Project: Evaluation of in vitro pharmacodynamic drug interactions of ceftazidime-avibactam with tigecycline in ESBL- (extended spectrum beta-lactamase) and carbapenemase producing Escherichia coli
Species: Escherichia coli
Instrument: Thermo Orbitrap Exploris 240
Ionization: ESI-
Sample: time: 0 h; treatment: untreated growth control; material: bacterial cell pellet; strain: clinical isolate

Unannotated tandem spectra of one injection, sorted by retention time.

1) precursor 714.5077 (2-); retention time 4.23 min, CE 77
#peak_mz	height
253.2172	10000
281.2489	6494
166.2053	595
478.2919	563

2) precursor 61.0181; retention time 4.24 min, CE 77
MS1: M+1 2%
#peak_mz	height
61.0182	10000

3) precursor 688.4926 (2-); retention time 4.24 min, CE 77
#peak_mz	height
253.2173	10000
255.2328	4131
281.2479	510
196.0387	383
452.2767	347
253.1838	316

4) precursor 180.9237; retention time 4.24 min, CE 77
#peak_mz	height
83.0252	10000
180.9229	2661
128.1419	2258
135.0705	1979

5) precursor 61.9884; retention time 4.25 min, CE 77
#peak_mz	height
61.9885	10000
45.9935	575

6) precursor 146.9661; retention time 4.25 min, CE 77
#peak_mz	height
61.9885	10000
71.0504	594
45.9936	466

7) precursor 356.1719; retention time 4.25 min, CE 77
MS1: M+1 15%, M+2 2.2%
#peak_mz	height
61.9887	10000
133.1686	5903
177.1172	5571
68.1398	5527
90.1789	4990
52.4816	4895
245.3371	4600

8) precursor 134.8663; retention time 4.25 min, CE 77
#peak_mz	height
134.8656	10000
99.9259	656
58.0651	205

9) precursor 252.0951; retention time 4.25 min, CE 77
#peak_mz	height
170.0925	10000
153.0665	4465
165.1524	2043
83.9591	1735

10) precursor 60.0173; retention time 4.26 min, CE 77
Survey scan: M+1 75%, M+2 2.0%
#peak_mz	height
60.0173	10000

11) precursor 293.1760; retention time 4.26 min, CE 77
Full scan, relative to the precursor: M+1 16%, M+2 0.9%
#peak_mz	height
221.1549	10000
236.1055	5933
220.1471	5435
192.1163	550
274.8812	428
71.0142	405

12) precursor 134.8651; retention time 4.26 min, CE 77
#peak_mz	height
134.8657	10000
99.9259	357
66.9276	202
55.9790	191
